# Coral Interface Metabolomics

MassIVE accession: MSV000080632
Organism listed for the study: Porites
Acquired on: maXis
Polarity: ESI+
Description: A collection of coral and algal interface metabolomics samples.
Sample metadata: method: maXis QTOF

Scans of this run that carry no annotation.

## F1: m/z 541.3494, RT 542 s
# Abundant
541.348
# Less abundant
109.064; 128.060; 149.024; 152.116; 168.042; 224.022; 230.090; 242.842; 252.887; 253.203; 256.257; 285.080; 285.816; 300.294; 327.030; 392.988; 402.738; 433.380; 496.894; 506.323; 507.317

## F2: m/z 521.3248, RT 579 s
# Abundant
142.938; 521.321
# Less abundant
121.100; 125.057; 140.901; 144.930; 147.016; 149.138; 160.950; 167.051; 204.073; 213.113; 231.143; 239.234; 262.028; 267.114; 282.846; 340.128; 363.090; 376.746; 458.844; 479.449

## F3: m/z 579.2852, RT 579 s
# Abundant
521.324
# Less abundant
142.937; 157.097; 160.957; 185.130; 189.125; 193.159; 198.859; 199.934; 250.116; 254.822; 262.118; 286.848; 288.939; 302.261; 311.306; 324.210; 372.322; 415.357; 522.324; 523.318; 577.248

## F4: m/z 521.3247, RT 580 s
# Abundant
142.938; 521.324
# Less abundant
144.936
# Low abundance
92.113; 124.036; 140.981; 160.946; 168.037; 181.042; 184.884; 194.086; 219.124; 227.186; 228.963; 291.221; 337.092; 351.219; 356.218; 374.046; 426.347; 438.362; 479.336

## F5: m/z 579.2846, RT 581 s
# Abundant
521.321; 522.325
# Less abundant
62.890; 65.090; 97.101; 105.064; 137.083; 142.938; 182.994; 207.209; 208.903; 224.033; 226.073; 256.818; 303.156; 340.341; 423.965; 440.145; 518.535; 522.387; 523.339; 576.402

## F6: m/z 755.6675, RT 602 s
# Abundant
430.697; 432.697; 434.692; 488.655
# Less abundant
93.927; 111.100; 115.112; 142.986; 160.119; 163.159; 173.152; 229.955; 246.130; 329.039; 348.959; 370.735; 372.739; 376.730; 428.703; 486.656; 494.654; 519.673

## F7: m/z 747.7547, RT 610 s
# Abundant
314.778; 372.737; 373.777; 374.732; 423.740; 427.740; 430.700; 432.698
# Less abundant
316.776; 369.781; 370.745; 371.772; 372.783; 376.734; 424.776; 425.738; 428.706; 429.734; 431.727; 478.746; 480.740; 486.665

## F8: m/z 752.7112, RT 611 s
# Abundant
374.734; 376.732; 430.699; 432.693; 434.689; 485.698; 486.661; 490.654
# Less abundant
185.096; 198.863; 258.820; 282.085; 370.747; 372.737; 425.738; 427.740; 428.702; 429.728; 431.729; 487.696; 488.654; 544.615

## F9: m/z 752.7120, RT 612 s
# Abundant
430.697; 432.695; 486.662; 488.658
# Less abundant
80.948; 248.124; 254.822; 256.819; 260.814; 312.777; 366.154; 370.744; 372.735; 374.738; 376.741; 427.746; 428.705; 434.692; 485.698; 487.696; 490.658; 709.510

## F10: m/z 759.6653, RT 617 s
# Abundant
254.824; 256.825; 370.739; 374.744; 376.733; 428.701; 430.694; 432.696; 434.685; 488.655; 490.651; 541.656; 546.617; 548.613; 550.611
# Less abundant
166.125; 202.104; 247.054; 388.713; 436.688; 544.615; 549.102

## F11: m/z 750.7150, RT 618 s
# Abundant
258.818; 370.745; 374.737; 428.700; 430.697; 432.693; 488.653
# Less abundant
133.020; 198.859; 254.822; 256.817; 372.739; 376.733; 425.739; 427.741; 429.736; 431.744; 478.742; 483.702; 485.700; 486.661; 607.235

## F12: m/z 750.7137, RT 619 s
# Abundant
372.739; 374.732; 376.728; 427.737; 428.700; 429.732; 430.698; 432.693; 483.702; 485.693; 488.654
# Less abundant
196.869; 254.828; 256.821; 312.779; 371.775; 430.752; 431.734; 434.688; 481.702; 482.731; 486.657

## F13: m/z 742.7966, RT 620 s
# Abundant
314.782; 365.784; 367.783; 369.779; 370.741; 372.739; 374.738; 425.741; 475.785
# Less abundant
215.141; 256.817; 312.785; 316.779; 329.808; 364.821; 366.820; 371.784; 420.787; 424.783; 427.736; 476.747; 562.359

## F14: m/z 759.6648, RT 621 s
# Abundant
254.822; 256.819; 258.812; 272.794; 316.777; 370.739; 374.736; 428.690; 430.698; 432.694; 434.689; 488.657; 490.654; 546.612; 548.619
# Less abundant
146.059; 256.969; 314.783; 372.740; 486.665; 544.619; 628.122

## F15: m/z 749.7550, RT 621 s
# Abundant
372.739; 374.737; 376.732; 427.736; 428.697; 429.736; 430.696; 432.695; 483.702; 486.657; 488.654
# Less abundant
314.781; 320.766; 367.784; 370.746; 371.774; 373.769; 378.731; 425.745; 431.736; 480.744; 485.700

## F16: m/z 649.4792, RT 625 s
# Abundant
649.478
# Less abundant
82.943; 89.059; 117.065; 135.043; 142.914; 151.020; 175.145; 185.054; 204.107; 205.116; 240.998; 268.848; 338.005; 351.297; 376.718; 468.355; 469.357; 532.377; 535.339; 646.971; 647.446

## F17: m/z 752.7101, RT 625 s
# Abundant
374.734; 376.728; 427.735; 428.697; 430.695; 432.692; 434.690; 485.687; 487.700; 488.653
# Less abundant
124.084; 256.815; 378.729; 429.727; 431.732; 434.774; 436.682; 482.751; 483.697; 486.656; 486.725; 490.658

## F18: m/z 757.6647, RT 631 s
# Abundant
430.697; 432.694; 434.691; 486.660; 488.654; 490.651; 492.653; 546.616; 548.611
# Less abundant
254.822; 256.821; 370.744; 372.740; 374.735; 428.701; 436.689; 485.698; 487.693; 491.688; 492.701; 544.618; 587.547

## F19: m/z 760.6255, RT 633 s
# Abundant
254.823; 256.822; 372.737; 430.697; 432.691; 434.691; 488.660; 490.651; 492.652; 546.612; 548.611
# Less abundant
101.072; 196.863; 258.821; 312.774; 388.716; 428.700; 436.686; 486.651; 544.620; 550.604; 587.546

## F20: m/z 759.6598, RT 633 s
# Abundant
215.149; 485.697; 486.659; 487.691; 488.655; 490.652; 543.648; 544.613; 545.649; 546.612; 548.611; 550.607; 587.545; 604.563
# Less abundant
297.091; 337.106; 374.728; 432.830; 436.732; 489.731; 548.690; 602.569

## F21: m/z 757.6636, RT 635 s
# Abundant
312.782; 430.698; 432.690; 434.693; 487.694; 488.653; 490.651; 546.611
# Less abundant
221.943; 254.818; 256.820; 258.815; 368.980; 374.734; 376.728; 378.720; 381.980; 428.695; 436.692; 485.703; 544.619; 548.609

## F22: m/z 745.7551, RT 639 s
# Abundant
256.818; 369.780; 370.742; 372.737; 374.733; 425.741; 428.699; 480.738
# Less abundant
314.779; 316.776; 367.786; 371.773; 376.728; 420.791; 423.753; 427.741; 429.741; 430.692; 430.699; 478.746; 479.784; 481.702

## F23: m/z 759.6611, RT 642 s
# Abundant
430.693; 434.690; 488.658; 490.652; 546.609; 548.609
# Less abundant
167.092; 254.823; 256.819; 258.817; 316.771; 370.732; 372.737; 374.736; 428.701; 432.691; 436.684; 486.661; 487.707; 494.654; 544.613; 550.601

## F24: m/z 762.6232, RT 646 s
# Abundant
430.698; 432.697; 434.687; 490.651; 546.613; 548.611; 550.607
# Less abundant
216.973; 254.825; 256.826; 258.820; 260.024; 314.778; 370.740; 372.739; 374.732; 376.731; 390.878; 428.698; 486.656; 604.568; 606.567

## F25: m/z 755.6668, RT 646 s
# Abundant
254.823; 374.735; 430.697; 432.695; 434.692; 436.686; 485.700; 486.661; 488.656; 490.654; 546.619
# Less abundant
256.819; 312.780; 314.778; 360.837; 372.737; 376.732; 427.747; 428.701; 487.692; 543.661; 544.625

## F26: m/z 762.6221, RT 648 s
# Abundant
254.821; 256.821; 258.826; 318.765; 370.738; 372.742; 374.735; 430.694; 432.693; 434.695; 438.679; 486.656; 488.655; 490.656; 546.614; 548.610; 550.608; 552.592; 604.570; 606.579
# Less abundant
314.777; 390.855

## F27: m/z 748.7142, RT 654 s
# Abundant
372.736; 374.732; 376.735; 427.738; 428.697; 430.698; 432.692; 483.691
# Less abundant
254.824; 256.819; 312.786; 316.775; 367.795; 369.782; 373.772; 374.783; 425.742; 429.731; 430.746; 431.734; 480.739; 485.695

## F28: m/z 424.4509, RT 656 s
# Abundant
424.448
# Less abundant
102.094; 109.062; 133.100; 157.196; 172.168; 173.167; 198.103; 200.203; 201.203; 214.133; 217.125; 223.091; 228.233; 230.241; 255.156; 267.121; 284.292; 308.109; 309.205; 326.362; 345.868

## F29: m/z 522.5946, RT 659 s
# Abundant
522.595
# Less abundant
109.102; 140.901; 147.047; 197.080; 206.900; 211.043; 233.024; 238.012; 241.267; 249.164; 262.936; 270.308; 298.353; 333.209; 337.111; 340.150; 463.158; 463.214; 473.007; 488.114; 506.533

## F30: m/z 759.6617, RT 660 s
# Abundant
254.823; 430.699; 488.656; 490.651; 546.615; 548.618
# Less abundant
196.863; 200.859; 256.823; 258.818; 370.750; 372.738; 374.741; 376.740; 383.751; 428.702; 432.696; 434.692; 436.687; 486.655; 487.691; 544.616
